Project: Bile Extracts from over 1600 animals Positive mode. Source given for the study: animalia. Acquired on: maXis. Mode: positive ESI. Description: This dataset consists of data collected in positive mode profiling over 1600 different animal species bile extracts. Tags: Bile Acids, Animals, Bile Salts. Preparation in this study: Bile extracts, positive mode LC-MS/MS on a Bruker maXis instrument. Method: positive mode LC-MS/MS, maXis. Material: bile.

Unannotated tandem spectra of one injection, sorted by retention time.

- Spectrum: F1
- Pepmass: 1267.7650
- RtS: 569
640.779   6.1
1149.801   5.1
1199.448   10.0
1199.630   11.8
1199.781   100.0
1200.547   6.2
1200.594   8.5
1200.784   82.3
1201.784   58.7
1202.727   12.8
1202.808   17.2
1203.781   5.2
1267.755   8.2
END

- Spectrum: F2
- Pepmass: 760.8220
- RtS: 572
102.133   8.3
135.001   6.4
158.929   6.3
158.961   13.9
184.071   6.0
200.956   19.4
216.924   62.1
218.917   11.3
226.950   100.0
228.960   10.4
286.915   6.0
352.901   23.5
353.141   5.5
353.805   5.3
364.928   6.4
420.893   12.4
422.941   5.6
430.895   6.7
END

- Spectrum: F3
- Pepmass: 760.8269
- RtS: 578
158.965   28.8
162.054   4.3
174.946   4.9
200.947   9.1
216.922   53.7
218.922   10.1
226.951   100.0
227.956   3.7
284.908   6.9
294.939   5.7
308.949   3.9
336.925   3.9
352.894   10.9
362.928   5.0
420.880   11.3
422.887   4.7
452.845   3.8
692.854   4.2
END

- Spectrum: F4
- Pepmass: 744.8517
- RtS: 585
135.008   8.7
158.965   15.9
176.975   4.5
192.924   4.3
200.952   100.0
216.912   8.3
218.923   4.3
226.954   34.2
268.938   5.2
269.995   5.6
270.976   18.2
271.985   5.8
312.033   4.2
336.929   30.6
362.939   7.4
404.902   11.3
425.006   4.2
674.655   5.7
END

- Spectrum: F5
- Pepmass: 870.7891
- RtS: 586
158.967   10.7
200.951   37.0
218.924   9.3
226.952   100.0
243.940   6.1
258.905   9.3
260.946   9.6
270.978   13.4
294.941   13.7
326.907   8.9
328.899   6.8
362.922   13.8
394.882   13.4
396.866   7.7
404.901   6.6
430.913   11.3
462.869   7.3
472.901   6.0
END

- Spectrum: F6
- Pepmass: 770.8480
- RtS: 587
135.003   3.1
158.963   15.5
175.033   3.6
200.949   10.2
216.918   5.2
218.908   4.8
226.949   100.0
294.833   3.8
294.937   9.3
336.910   3.1
362.919   20.2
430.906   3.8
END

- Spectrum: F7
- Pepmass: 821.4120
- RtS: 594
149.043   4.9
158.961   9.2
200.936   7.4
200.958   9.2
216.921   13.0
218.918   5.9
226.951   52.7
277.966   4.8
287.983   4.8
326.901   5.3
336.926   7.3
430.927   6.0
685.331   6.0
685.437   100.0
686.309   5.0
686.437   55.3
687.347   6.6
687.454   15.2
END

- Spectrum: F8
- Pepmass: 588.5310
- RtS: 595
120.991   2.8
158.941   1.9
158.967   3.1
175.030   1.7
190.919   2.3
216.924   2.4
218.912   2.2
226.961   2.3
235.241   1.6
248.979   1.9
442.991   1.6
586.587   4.4
588.528   100.0
END

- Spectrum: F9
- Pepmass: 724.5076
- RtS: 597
226.953   6.3
588.532   15.6
589.534   8.3
685.284   3.1
685.439   100.0
686.327   3.3
686.441   38.0
687.437   7.0
END

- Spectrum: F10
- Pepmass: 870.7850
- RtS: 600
135.006   10.2
158.966   29.2
159.005   5.8
200.941   8.2
218.921   7.1
226.953   100.0
258.943   6.6
270.975   12.6
294.938   7.0
326.891   9.9
336.931   16.4
362.923   34.8
394.824   6.8
394.888   16.7
430.915   12.0
437.146   5.8
462.878   7.5
498.909   7.3
END

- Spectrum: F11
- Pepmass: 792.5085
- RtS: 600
158.964   29.4
200.952   17.0
216.919   22.2
226.952   100.0
284.910   8.4
298.924   7.1
320.942   8.0
325.206   5.5
352.892   13.1
362.930   12.0
398.764   5.5
415.263   5.7
420.901   7.5
430.923   5.5
437.163   11.3
472.938   5.4
566.869   6.3
588.531   10.8
END

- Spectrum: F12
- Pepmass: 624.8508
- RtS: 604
158.935   4.4
158.963   15.8
200.954   5.8
204.939   4.2
216.894   6.8
216.926   27.6
218.921   10.7
226.954   64.9
331.933   5.2
340.331   5.0
340.362   5.3
455.990   4.9
477.975   10.6
540.009   12.4
558.016   9.1
621.893   4.5
622.030   100.0
623.013   14.8
END

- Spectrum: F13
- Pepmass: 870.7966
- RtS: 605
134.990   6.1
158.964   15.2
190.927   7.0
200.944   15.9
216.925   12.9
226.953   100.0
227.945   6.6
270.980   10.7
294.936   10.5
326.908   5.8
336.923   5.3
362.867   5.7
362.921   22.4
394.885   8.2
404.916   8.4
430.924   8.3
462.853   5.5
532.884   5.2
END

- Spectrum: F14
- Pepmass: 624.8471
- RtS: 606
135.001   5.0
158.968   19.1
172.041   3.9
200.951   11.1
216.920   37.5
218.923   15.0
226.953   38.4
243.927   3.7
393.975   4.3
413.986   4.9
418.980   4.1
455.970   7.5
477.982   5.3
540.007   17.8
558.020   6.7
621.828   3.8
622.028   100.0
623.022   23.0
END

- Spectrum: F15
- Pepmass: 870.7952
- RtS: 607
107.969   4.2
158.969   17.2
200.951   12.9
216.921   7.6
226.924   10.3
226.952   100.0
227.953   8.3
257.963   4.3
270.970   12.9
294.942   7.2
324.892   4.6
326.874   5.0
336.927   11.8
362.927   18.5
420.885   5.4
430.893   6.0
464.911   5.9
708.852   4.4
END

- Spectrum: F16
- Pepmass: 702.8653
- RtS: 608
158.968   25.9
226.953   100.0
294.938   6.7
362.927   11.3
END

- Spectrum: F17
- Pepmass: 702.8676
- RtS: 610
158.968   23.8
200.956   3.4
226.953   100.0
294.939   7.0
362.925   10.3
END

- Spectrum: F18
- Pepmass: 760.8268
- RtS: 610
135.008   8.4
158.939   4.7
158.966   21.9
184.077   9.5
200.953   28.8
216.922   26.8
217.924   6.1
218.915   10.4
226.825   4.6
226.951   100.0
270.978   4.9
294.938   9.2
352.902   16.7
362.925   6.6
420.880   14.7
422.870   4.6
673.542   4.8
692.501   4.9
END

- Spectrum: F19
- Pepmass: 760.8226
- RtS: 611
158.969   16.1
200.950   16.6
216.924   48.6
217.923   5.5
218.896   5.5
218.922   14.1
226.951   100.0
227.954   4.0
270.984   6.2
284.900   5.4
294.937   10.0
352.892   16.0
354.896   5.4
362.925   10.7
420.890   20.2
422.808   4.7
422.877   3.5
757.543   3.4
END

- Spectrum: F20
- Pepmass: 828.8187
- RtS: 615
134.023   5.9
135.006   7.3
158.963   35.6
200.958   21.0
216.923   57.3
218.920   7.5
226.952   100.0
227.958   12.0
270.994   6.6
294.942   7.1
352.899   30.8
354.898   13.1
362.930   9.4
420.897   12.7
422.880   10.5
430.916   8.5
488.857   7.8
502.882   5.5
END

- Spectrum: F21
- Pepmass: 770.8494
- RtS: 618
158.966   18.2
200.953   3.1
226.952   100.0
227.937   3.4
294.938   8.9
362.927   11.4
430.910   5.6
END

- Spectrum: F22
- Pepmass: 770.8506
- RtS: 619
158.966   15.8
200.953   3.1
226.952   100.0
227.954   4.1
294.933   3.3
362.926   14.2
430.903   7.2
END

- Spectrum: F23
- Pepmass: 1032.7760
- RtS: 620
158.959   15.0
216.925   16.8
226.952   100.0
294.960   7.2
336.928   11.5
352.893   13.6
362.902   12.9
362.932   25.9
404.910   9.7
420.846   10.9
420.873   23.9
430.917   21.5
485.197   6.6
488.864   16.5
490.871   12.7
556.866   11.7
557.871   7.0
558.862   7.2
END

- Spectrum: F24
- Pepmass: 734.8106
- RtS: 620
120.986   5.1
158.965   37.2
190.924   4.6
199.984   5.3
200.956   39.8
226.951   100.0
227.959   6.5
260.926   7.5
270.941   4.9
270.975   13.3
324.904   5.8
329.240   6.8
362.936   7.0
392.895   7.2
399.144   5.5
430.887   9.1
430.918   11.2
691.505   5.7
END

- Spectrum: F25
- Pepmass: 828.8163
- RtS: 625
135.002   8.5
158.958   7.4
216.922   32.4
218.928   12.0
226.953   100.0
270.977   7.3
294.936   8.5
336.922   8.5
352.869   13.0
352.899   21.2
354.892   8.6
362.904   9.0
362.930   8.6
420.887   13.8
430.912   11.7
447.900   7.3
488.870   10.1
825.677   6.3
END

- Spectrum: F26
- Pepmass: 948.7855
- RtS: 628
135.004   5.0
158.960   14.9
200.954   14.7
216.924   11.0
226.950   100.0
265.967   6.3
270.979   17.9
294.944   8.0
336.934   32.3
362.922   12.6
404.916   14.6
406.927   7.4
430.915   6.9
472.902   16.1
474.950   8.9
540.889   8.2
678.564   8.1
678.611   13.9
END

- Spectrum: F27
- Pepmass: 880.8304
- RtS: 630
158.968   31.0
200.953   13.0
226.952   100.0
270.979   15.0
336.918   20.5
338.940   6.5
362.926   14.0
404.897   11.8
406.947   8.6
430.917   6.6
472.904   17.3
474.906   6.8
474.945   8.7
489.866   6.4
498.899   9.0
540.870   9.3
608.856   7.4
678.587   7.7
END

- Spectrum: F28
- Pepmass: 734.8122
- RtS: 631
135.001   4.6
144.971   4.9
158.965   49.6
200.954   22.5
226.883   8.0
226.912   14.3
226.952   100.0
227.952   4.5
270.980   10.3
326.879   6.0
329.242   4.5
336.942   6.6
339.149   4.9
342.909   5.6
345.868   4.7
352.900   8.0
362.916   6.7
430.888   5.5
END

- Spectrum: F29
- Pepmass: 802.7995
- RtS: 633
158.966   21.8
200.954   14.2
216.925   5.5
218.924   6.2
226.953   100.0
227.936   4.9
268.949   4.2
269.988   4.8
270.976   6.2
294.939   12.5
301.189   4.0
325.900   4.0
336.920   6.5
362.921   12.7
420.883   5.2
430.916   14.2
472.880   4.4
622.595   4.2
END

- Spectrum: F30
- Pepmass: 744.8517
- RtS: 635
134.973   9.6
135.006   15.3
158.968   14.6
200.951   100.0
226.907   6.5
226.947   33.3
267.063   6.0
270.973   37.4
294.945   6.1
312.040   7.2
336.923   42.5
362.894   6.8
379.908   6.4
404.921   14.7
678.478   7.1
678.546   9.2
678.597   39.1
679.605   10.8
END

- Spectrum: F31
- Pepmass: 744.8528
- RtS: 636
135.004   9.0
158.965   13.3
200.954   100.0
201.994   3.7
216.918   4.6
226.952   33.3
252.967   3.7
268.930   4.4
269.984   4.3
270.908   4.5
270.978   17.8
336.935   23.0
362.933   4.9
404.897   6.7
472.886   6.6
678.574   11.9
678.612   10.8
679.579   11.2
END

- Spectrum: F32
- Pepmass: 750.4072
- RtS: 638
135.005   3.6
158.971   3.6
216.925   7.5
226.949   14.1
616.558   4.2
678.598   4.0
679.607   4.2
693.343   6.5
709.234   7.8
709.377   100.0
710.245   4.5
710.385   48.5
711.276   4.2
711.381   54.0
712.367   14.1
713.387   4.0
750.397   6.0
END

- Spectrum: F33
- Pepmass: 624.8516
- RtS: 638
134.990   5.1
158.967   30.9
200.955   14.4
216.885   5.2
216.925   42.7
218.918   10.2
226.950   40.4
270.973   4.7
284.914   4.8
340.343   5.6
393.955   5.1
455.968   5.6
477.984   6.3
540.014   20.8
557.994   6.1
621.874   10.8
622.030   100.0
623.032   31.9
END

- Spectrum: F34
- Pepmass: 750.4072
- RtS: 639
216.923   5.6
226.954   12.4
709.382   100.0
710.235   3.8
710.383   51.4
711.380   58.8
712.386   16.5
750.412   4.6
END

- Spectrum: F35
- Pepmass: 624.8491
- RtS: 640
158.964   30.3
200.951   16.6
216.925   32.7
218.921   13.6
226.952   35.8
286.907   4.0
294.939   6.7
311.297   4.6
393.970   4.0
456.004   6.3
475.981   4.2
477.996   8.6
539.944   4.8
540.008   18.7
558.019   5.7
622.029   100.0
622.976   4.6
623.031   17.8
END

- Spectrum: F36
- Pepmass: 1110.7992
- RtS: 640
158.968   20.5
200.931   6.5
226.952   100.0
270.977   6.9
284.918   9.2
294.941   11.0
336.925   8.1
362.919   59.1
363.930   7.7
430.908   52.6
431.922   14.8
498.896   43.9
566.885   27.3
634.880   18.9
702.826   6.9
702.875   14.2
703.842   6.5
838.848   8.5
END

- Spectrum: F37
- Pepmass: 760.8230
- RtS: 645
135.004   4.6
158.960   24.0
200.950   20.1
216.927   17.2
218.922   8.0
226.951   100.0
227.953   9.5
270.984   5.9
284.928   8.3
285.015   4.8
286.975   7.1
336.935   6.2
352.875   5.5
352.903   8.1
354.894   6.9
370.907   5.3
404.917   6.3
420.885   5.1
END

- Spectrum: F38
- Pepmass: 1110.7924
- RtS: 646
135.006   12.2
158.968   19.9
226.952   100.0
270.978   9.6
294.937   9.5
316.983   9.6
362.925   58.0
363.937   9.4
430.914   68.6
432.886   15.7
437.170   10.4
498.816   11.6
498.895   32.9
566.884   37.4
567.889   10.3
634.883   17.9
702.856   15.4
770.838   14.3
END

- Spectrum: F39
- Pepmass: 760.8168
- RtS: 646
158.963   28.1
176.073   5.7
184.063   6.6
200.946   13.4
216.922   35.5
218.919   11.6
226.902   4.3
226.952   100.0
227.957   6.1
270.984   6.7
284.925   6.9
294.942   9.7
352.890   10.5
354.892   9.7
362.914   7.2
404.903   4.8
420.872   5.8
422.881   7.2
END

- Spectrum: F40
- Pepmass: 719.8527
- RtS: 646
158.966   18.1
175.029   5.9
176.068   7.8
176.987   5.3
177.006   6.0
200.921   4.2
200.944   12.0
201.102   4.2
216.920   6.3
226.951   100.0
243.910   7.8
243.942   14.8
244.972   7.2
270.988   5.4
310.937   7.2
336.914   4.3
353.214   5.6
430.902   6.7
END

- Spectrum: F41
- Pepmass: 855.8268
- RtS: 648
158.968   36.3
162.051   6.9
176.061   7.3
200.948   14.1
226.911   10.0
226.954   100.0
242.937   7.1
243.940   12.8
294.942   8.1
310.929   10.1
311.932   8.2
312.041   14.6
362.920   37.0
378.907   7.0
379.911   12.7
430.904   13.9
447.893   11.2
515.897   9.3
END

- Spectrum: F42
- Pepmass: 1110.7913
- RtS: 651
158.968   19.1
226.949   100.0
270.978   7.7
294.934   8.3
336.894   7.5
336.934   7.5
352.910   9.9
362.877   14.3
362.924   85.5
404.912   10.1
430.915   93.6
498.840   10.7
498.903   21.6
566.888   41.2
634.871   19.2
702.862   9.8
704.929   8.2
770.829   7.6
END

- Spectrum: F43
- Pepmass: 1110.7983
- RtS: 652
158.967   19.8
200.950   8.0
226.950   100.0
227.956   11.3
294.939   17.4
352.893   15.1
362.864   9.4
362.923   81.2
363.887   8.5
363.929   10.1
420.889   8.9
430.915   75.9
498.887   30.3
566.879   26.8
634.859   18.5
702.866   18.1
770.844   10.2
838.839   8.7
END

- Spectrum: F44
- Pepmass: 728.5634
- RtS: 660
107.973   7.5
158.970   13.0
200.949   8.7
216.920   7.3
218.904   7.8
226.948   21.8
320.944   6.9
420.892   10.5
660.507   13.4
660.587   100.0
661.510   7.8
661.577   48.5
662.524   10.2
662.603   19.1
663.597   8.7
685.315   7.4
685.425   24.7
686.432   15.0
END

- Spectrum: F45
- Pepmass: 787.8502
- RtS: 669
158.967   20.5
174.948   7.5
200.954   14.3
226.908   7.0
226.953   100.0
243.923   6.1
243.948   8.8
244.979   6.3
262.949   5.9
294.935   7.9
311.003   8.4
312.047   11.0
362.922   15.7
379.926   5.8
404.904   8.0
430.883   11.5
446.869   6.2
447.907   9.9
END

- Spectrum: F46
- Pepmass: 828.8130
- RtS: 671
158.962   15.9
176.075   6.7
200.955   25.5
216.872   7.1
216.924   23.0
226.952   100.0
270.981   7.5
286.018   9.8
294.938   15.1
336.919   7.8
352.843   9.0
352.895   18.2
354.888   16.1
354.967   9.4
362.917   10.1
430.919   7.6
446.931   6.7
693.611   8.8
END

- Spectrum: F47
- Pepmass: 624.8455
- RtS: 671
158.969   9.4
176.066   4.4
200.951   17.6
216.924   24.0
226.955   30.0
250.879   5.5
306.106   4.5
331.941   5.8
393.971   5.2
457.997   4.5
477.991   10.5
539.994   13.2
558.031   7.8
621.857   6.7
621.914   10.5
622.030   100.0
622.616   4.4
623.032   26.4
END

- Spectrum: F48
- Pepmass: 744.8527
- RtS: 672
135.004   14.4
158.969   15.8
200.951   100.0
221.862   6.5
226.953   74.6
227.941   6.8
243.948   7.7
270.913   10.4
270.976   52.9
336.876   6.6
336.934   24.4
362.916   7.7
404.868   7.0
404.910   8.1
407.938   7.4
430.897   6.1
472.891   9.1
676.891   6.5
END

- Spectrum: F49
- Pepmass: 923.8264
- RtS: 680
158.971   13.5
226.886   6.4
226.953   100.0
227.957   8.6
243.936   8.5
244.981   8.7
270.972   8.5
294.944   23.3
298.030   6.8
310.998   7.9
311.928   7.3
312.044   10.8
325.206   7.4
362.930   22.0
379.904   8.5
430.896   15.9
447.910   9.3
498.906   13.0
END

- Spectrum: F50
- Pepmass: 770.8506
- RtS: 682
158.965   18.2
226.951   100.0
294.938   5.8
362.924   17.4
430.921   5.9
END

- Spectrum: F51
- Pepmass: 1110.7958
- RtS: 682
158.964   6.6
226.892   6.3
226.951   100.0
243.921   6.6
270.973   6.6
294.924   24.6
362.874   7.8
362.925   59.2
430.910   77.6
431.927   9.4
498.797   8.4
498.839   8.1
498.891   40.3
500.906   6.3
566.884   42.4
634.847   16.1
702.856   13.0
770.855   11.3
END

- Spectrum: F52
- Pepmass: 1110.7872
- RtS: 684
158.968   16.5
226.889   7.8
226.953   93.6
294.939   23.3
336.911   7.5
362.922   71.7
363.929   11.7
430.840   11.1
430.911   100.0
432.931   7.6
498.876   33.9
498.907   39.5
501.978   9.4
566.877   32.6
634.886   22.9
702.864   22.5
770.852   8.5
838.845   9.7
END

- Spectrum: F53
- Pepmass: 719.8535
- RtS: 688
107.967   5.2
134.998   5.4
158.967   40.9
175.039   8.2
176.069   12.4
200.953   9.4
226.953   100.0
227.951   5.4
243.944   15.1
244.976   5.1
311.010   8.4
312.031   13.1
351.252   15.2
361.334   6.4
362.906   6.6
382.916   4.9
437.180   5.1
447.897   8.2
END

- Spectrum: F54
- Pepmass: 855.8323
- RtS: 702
134.023   8.4
158.965   18.9
176.065   16.0
226.953   100.0
243.942   17.3
244.948   6.8
294.932   12.2
298.003   6.8
312.017   11.1
312.049   13.5
312.893   6.6
362.923   16.3
430.883   8.5
447.916   13.8
448.922   7.7
455.315   7.2
852.708   9.6
853.712   7.2
END

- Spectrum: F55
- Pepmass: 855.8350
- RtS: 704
158.962   9.5
190.957   5.0
200.954   5.4
226.909   4.3
226.950   100.0
227.965   5.7
243.938   19.3
244.960   5.7
270.978   13.2
311.009   8.8
312.048   7.0
362.927   18.4
379.916   17.9
447.900   5.3
498.896   5.4
528.828   6.2
852.703   4.6
853.774   5.0
END

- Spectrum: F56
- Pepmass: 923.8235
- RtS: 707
158.962   17.6
200.954   11.8
226.919   15.4
226.954   100.0
243.944   19.2
270.974   19.1
294.940   12.0
298.030   8.5
311.001   8.9
311.930   9.4
311.999   8.5
312.042   9.3
336.929   8.1
362.928   24.3
430.907   13.1
446.995   16.0
447.900   24.8
921.754   19.4
END

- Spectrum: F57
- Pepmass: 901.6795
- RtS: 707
135.002   10.0
158.966   19.7
175.041   7.2
200.959   12.2
226.954   100.0
227.955   9.3
243.943   6.0
270.973   18.7
284.998   6.8
294.942   11.5
310.956   6.4
358.965   5.8
362.914   19.8
406.944   6.5
430.916   32.7
454.980   6.0
490.859   5.7
498.878   8.2
END

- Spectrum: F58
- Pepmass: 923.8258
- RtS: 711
135.004   7.9
158.965   14.5
200.957   5.1
226.953   100.0
227.955   8.9
243.937   9.7
270.983   10.4
294.937   7.8
311.927   9.8
312.039   5.7
362.915   19.1
379.910   8.0
430.909   12.7
447.876   7.4
447.911   9.5
498.899   5.4
639.493   5.1
921.745   11.5
END

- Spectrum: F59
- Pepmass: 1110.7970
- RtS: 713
158.961   22.5
200.952   9.1
226.951   100.0
227.955   9.2
243.944   7.4
270.983   11.0
294.941   22.6
362.923   76.0
430.910   98.6
431.903   7.3
498.850   8.4
498.893   34.9
501.987   7.6
566.896   34.5
634.866   33.4
635.891   7.8
702.866   19.7
770.854   16.9
END

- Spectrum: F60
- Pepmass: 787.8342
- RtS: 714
135.000   4.7
158.964   23.0
175.040   7.4
176.063   12.0
226.953   100.0
242.933   4.8
243.942   19.8
244.964   5.3
294.927   8.5
310.990   6.4
311.928   9.9
312.036   7.1
362.920   15.2
379.915   10.2
430.882   6.0
447.920   6.7
498.900   4.9
518.969   5.5
END
